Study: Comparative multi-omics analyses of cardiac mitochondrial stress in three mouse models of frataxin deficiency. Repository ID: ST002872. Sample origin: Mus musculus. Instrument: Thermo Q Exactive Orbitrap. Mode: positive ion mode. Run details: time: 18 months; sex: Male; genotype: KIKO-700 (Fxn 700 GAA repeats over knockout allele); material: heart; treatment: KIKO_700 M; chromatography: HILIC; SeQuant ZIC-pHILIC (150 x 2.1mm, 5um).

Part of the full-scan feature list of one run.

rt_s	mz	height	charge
648	811.113	2.1e5	-
648	304.096	1.9e5	-
648	288.119	1.1e5	-
648	131.163	8.0e4	-
648	270.148	7.1e4	-
648	416.374	4.0e4	-
648	156.066	3.7e4	-
648	144.139	3.7e4	-
648	227.223	3.4e4	-
649	73.788	2.6e5	-
649	542.069	2.5e5	-
649	161.129	2.3e5	-
649	266.124	2.1e5	-
649	73.901	1.2e5	-
649	675.103	1.2e5	2
649	99.055	1.0e5	-
649	683.091	7.7e4	-
649	219.098	7.3e4	-
649	106.086	6.9e4	-
649	162.077	6.4e4	-
649	172.170	4.5e4	-
649	118.065	3.9e4	-
649	198.169	3.7e4	-
649	259.114	3.6e4	-
650	87.055	2.9e5	-
650	116.034	2.6e5	-
650	186.088	9.3e4	-
650	737.614	7.7e4	2
650	76.041	5.8e4	-
650	245.107	4.9e4	-
650	154.061	4.4e4	-
650	111.092	3.9e4	-
650	181.097	3.9e4	-
650	180.077	3.4e4	-
650	211.097	3.1e4	-
650	166.027	2.9e4	-
651	233.113	3.0e5	-
651	349.118	2.8e5	1
651	276.067	1.2e5	-
651	371.551	1.1e5	-
651	664.175	1.0e5	-
651	164.082	9.7e4	-
651	213.094	9.1e4	-
651	91.058	7.3e4	-
651	524.058	6.7e4	-
651	119.058	6.3e4	-
651	758.222	6.0e4	-
651	228.098	5.9e4	-
651	112.087	5.7e4	-
651	724.084	5.3e4	-
651	409.155	4.6e4	-
651	123.092	3.7e4	-
653	231.098	2.1e5	-
653	230.096	1.7e5	-
653	204.135	1.6e5	-
653	239.139	1.6e5	-
653	302.135	9.0e4	-
653	428.037	8.2e4	-
653	298.088	8.2e4	-
653	241.155	8.1e4	-
653	329.149	7.5e4	-
653	351.535	5.6e4	-
653	316.151	5.4e4	-
653	175.108	5.2e4	-
653	343.165	5.0e4	-
653	209.104	4.9e4	-
653	269.136	4.6e4	-
653	101.035	3.5e4	-
653	186.076	3.4e4	-
654	338.156	1.3e5	-
654	401.215	1.3e5	-
654	140.002	1.2e5	-
654	879.173	1.2e5	-
654	155.043	9.9e4	-
654	246.156	9.8e4	-
654	249.096	9.8e4	-
654	194.058	9.6e4	-
654	329.194	8.0e4	-
654	234.088	6.2e4	-
654	168.066	6.2e4	-
654	269.108	6.2e4	-
654	711.070	4.9e4	-
654	323.181	4.9e4	-
654	168.069	4.8e4	-
654	199.039	4.4e4	-
654	163.050	3.9e4	-
654	146.118	3.7e4	-
654	202.108	3.0e4	-
655	238.045	3.4e5	-
655	210.088	3.3e5	-
655	150.076	1.5e5	-
655	181.109	1.2e5	-
655	163.072	1.2e5	-
655	198.011	1.2e5	-
655	234.077	1.1e5	-
655	228.111	9.5e4	-
655	346.161	6.6e4	-
655	244.166	6.5e4	-
655	199.057	6.0e4	-
655	195.003	5.9e4	-
655	713.067	5.9e4	-
655	427.151	5.8e4	-
655	438.202	5.2e4	-
655	715.064	5.1e4	-
655	173.092	5.1e4	-
655	124.052	4.5e4	-
655	435.162	4.2e4	-
655	225.196	4.1e4	-
655	332.146	3.8e4	-
655	122.071	3.2e4	-
656	272.172	2.5e5	-
656	359.193	2.2e5	-
656	148.061	1.9e5	-
656	170.093	1.4e5	-
656	320.091	1.1e5	-
656	365.106	1.1e5	-
656	157.074	1.0e5	-
656	132.072	9.0e4	-
656	152.082	6.7e4	-
656	204.098	6.5e4	-
656	301.187	5.8e4	-
656	213.051	5.6e4	-
656	175.119	4.9e4	-
656	172.072	4.6e4	-
656	315.240	4.5e4	-
656	201.124	4.2e4	-
656	284.080	3.5e4	-
656	170.081	2.8e4	-
658	537.223	3.2e5	1
658	190.108	3.0e5	-
658	250.094	1.8e5	-
658	637.136	1.6e5	-
658	688.116	1.3e5	-
658	298.097	1.2e5	-
658	198.053	1.1e5	-
658	427.046	9.9e4	-
658	323.145	9.1e4	-
658	88.039	7.2e4	-
658	333.169	6.8e4	-
658	495.068	6.7e4	-
658	155.082	6.4e4	-
658	585.109	6.3e4	-
658	309.166	5.6e4	-
658	72.081	5.3e4	-
658	142.050	5.1e4	-
658	122.077	4.0e4	-
658	200.068	4.0e4	-
658	136.040	3.2e4	-
659	563.127	2.0e5	-
659	371.056	1.3e5	-
659	392.034	1.1e5	-
659	359.156	1.1e5	-
659	262.142	7.4e4	-
659	159.070	6.7e4	-
659	469.071	6.0e4	-
659	119.061	5.7e4	-
659	167.093	5.6e4	-
659	134.071	5.1e4	-
659	820.148	4.6e4	-
659	133.105	4.4e4	-
659	215.139	4.3e4	-
659	174.076	4.0e4	-
660	176.095	2.2e5	-
660	164.092	1.4e5	-
660	141.066	1.2e5	-
660	97.028	1.0e5	-
660	130.098	7.3e4	-
660	910.190	5.3e4	-
660	473.120	5.0e4	-
661	717.117	2.4e5	1
661	178.107	2.2e5	-
661	176.093	1.4e5	-
661	541.149	1.1e5	-
661	351.199	1.0e5	-
661	70.065	9.4e4	-
661	362.102	8.2e4	-
661	387.190	5.7e4	-
662	176.111	2.1e5	-
662	333.570	1.2e5	-
662	283.042	5.5e4	-
662	207.124	5.0e4	-
662	160.062	4.4e4	-
662	649.105	4.0e4	-
662	153.102	3.9e4	-
662	411.066	3.8e4	-
662	155.093	3.7e4	-
662	74.125	3.2e4	-
664	373.172	6.8e4	-
664	164.074	5.8e4	-
664	136.058	2.5e4	-
665	523.167	1.7e5	-
665	158.093	9.8e4	-
665	98.983	9.5e4	-
665	159.084	7.7e4	-
665	119.035	5.9e4	-
665	684.203	4.8e4	-
665	207.078	4.7e4	-
665	262.104	4.0e4	-
665	153.139	2.5e4	-
666	97.028	2.8e5	-
666	114.055	1.7e5	-
666	275.124	1.3e5	-
667	115.087	2.4e5	-
667	87.016	2.2e5	-
667	137.059	1.6e5	-
667	133.097	1.0e5	-
667	114.071	8.4e4	-
667	251.185	8.2e4	-
667	349.082	7.0e4	-
667	77.235	6.9e4	-
667	159.070	6.6e4	-
667	252.108	6.4e4	-
667	74.012	6.3e4	-
667	204.087	5.7e4	-
667	77.347	4.7e4	-
667	178.036	3.1e4	-
667	87.267	2.5e4	-
668	77.236	2.0e5	-
668	74.013	1.9e5	-
668	187.081	5.4e4	-
668	591.103	5.1e4	-
668	147.056	5.1e4	-
668	482.199	4.5e4	-
668	133.076	2.4e4	-
670	166.027	2.2e5	-
670	457.169	1.6e5	-
670	635.138	1.4e5	-
670	878.200	1.2e5	1
670	220.082	6.7e4	-
670	359.169	6.2e4	-
670	472.180	5.6e4	-
670	536.166	5.4e4	-
670	202.108	4.1e4	-
671	125.000	2.5e5	-
671	304.176	8.2e4	-
671	238.092	6.0e4	-
671	430.061	5.7e4	-
671	82.048	5.3e4	-
671	166.055	4.3e4	-
672	185.071	3.4e5	-
672	115.050	5.7e4	-
672	120.081	4.6e4	-
672	205.082	2.8e4	-
673	140.011	9.2e4	-
673	241.130	5.5e4	-
673	305.102	4.5e4	-
674	150.055	9.9e4	-
674	114.071	8.1e4	-
674	184.056	5.8e4	-
674	166.098	5.2e4	-
674	263.050	4.8e4	-
674	184.006	4.7e4	-
674	271.068	4.4e4	-
674	219.098	4.2e4	-
674	471.141	3.6e4	-
676	206.056	3.0e5	-
676	395.162	8.5e4	-
676	290.080	8.2e4	-
676	553.119	8.2e4	-
676	483.187	6.4e4	-
676	154.050	5.9e4	-
676	838.220	4.5e4	-
676	973.216	4.5e4	-
676	141.102	3.7e4	-
676	72.793	3.7e4	-
677	360.150	1.6e5	-
677	76.021	1.5e5	-
677	77.021	1.4e5	-
677	291.065	1.4e5	-
677	218.114	9.5e4	-
677	595.160	8.7e4	-
677	195.123	7.5e4	-
677	156.042	6.2e4	-
677	106.086	5.8e4	-
677	76.020	4.9e4	-
677	377.099	4.8e4	-
677	112.076	4.4e4	-
677	155.118	4.2e4	-
677	125.090	3.1e4	-
678	428.179	3.1e5	1
678	137.071	1.7e5	-
678	162.022	1.5e5	-
678	358.074	1.1e5	-
678	128.143	8.7e4	-
678	387.064	7.4e4	-
678	105.074	5.4e4	-
678	346.038	5.3e4	-
678	323.102	5.0e4	-
678	287.037	4.5e4	-
678	147.070	4.4e4	-
678	246.111	3.9e4	-
678	122.060	3.5e4	-
678	181.097	3.5e4	-
679	308.067	1.8e5	-
679	962.239	8.6e4	1
679	199.039	6.0e4	-
679	75.055	3.2e4	-
679	156.102	3.1e4	-
679	154.086	3.1e4	-
679	329.005	3.0e4	-
679	173.129	3.0e4	-
679	140.046	2.9e4	-
679	514.143	2.7e4	-
681	232.129	6.2e4	-
681	456.201	4.3e4	-
681	164.137	3.8e4	-
681	294.228	3.8e4	-
681	118.065	3.1e4	-
681	178.123	3.1e4	-
682	290.087	2.3e5	-
682	283.042	7.0e4	-
682	153.102	4.6e4	-
682	693.102	4.2e4	-
682	182.058	3.7e4	-
683	519.180	2.9e5	1
683	513.140	1.5e5	-
683	653.123	1.2e5	-
683	659.140	1.0e5	-
683	168.123	6.3e4	-
683	984.219	6.1e4	-
683	142.032	6.1e4	-
683	542.069	5.5e4	-
683	173.092	5.2e4	-
683	320.091	3.7e4	-
683	435.161	3.7e4	-
684	677.137	3.0e5	1
684	493.092	2.2e5	-
684	306.076	1.0e5	-
684	365.106	8.7e4	-
684	633.192	8.3e4	-
684	699.117	6.8e4	-
684	289.162	6.8e4	-
684	245.074	6.4e4	-
685	345.141	1.3e5	-
685	477.114	1.1e5	-
685	130.060	8.6e4	-
685	340.081	6.5e4	-
685	162.055	6.1e4	-
687	473.162	2.4e5	1
687	352.055	2.3e5	-
687	357.123	1.5e5	1
687	269.108	1.1e5	-
687	471.183	8.7e4	-
687	262.151	8.4e4	-
687	172.116	6.7e4	-
688	172.072	2.4e5	-
688	130.046	2.1e5	-
688	148.047	1.7e5	-
688	152.038	1.7e5	-
688	148.022	1.3e5	-
688	148.039	1.2e5	-
688	148.097	1.0e5	-
688	146.165	9.4e4	-
688	139.018	8.8e4	-
688	279.094	8.3e4	-
688	165.114	7.6e4	-
688	136.112	7.0e4	-
688	227.114	6.3e4	-
688	149.081	6.1e4	-
688	160.097	6.0e4	-
688	367.123	5.8e4	-
688	292.083	5.4e4	-
688	159.100	5.4e4	-
688	234.145	5.2e4	-
688	333.072	4.6e4	-
689	227.034	1.2e5	-
689	139.123	8.3e4	-
689	252.108	6.8e4	-
689	533.071	6.1e4	-
689	374.037	5.2e4	-
689	287.055	3.6e4	-
689	242.007	3.5e4	-
689	319.072	3.4e4	-
689	515.074	3.0e4	-
690	189.087	3.0e5	-
690	172.061	2.7e5	-
690	425.045	2.2e5	-
690	345.096	2.2e5	-
690	392.034	1.4e5	-
690	131.047	1.4e5	-
690	282.119	1.4e5	-
690	466.125	1.2e5	-
690	249.108	1.2e5	-
690	268.060	1.2e5	-
690	529.174	1.1e5	-
690	345.106	1.1e5	-
690	226.038	9.7e4	-
690	637.232	9.5e4	-
690	159.158	8.3e4	-
690	127.050	7.7e4	-
690	85.028	6.6e4	-
690	138.091	4.9e4	-
690	263.160	3.4e4	-
690	680.126	2.8e4	-
690	327.009	2.8e4	-
690	342.141	2.5e4	-
691	125.071	3.3e5	-
691	170.043	3.3e5	-
691	480.114	3.2e5	1
691	288.075	3.0e5	-
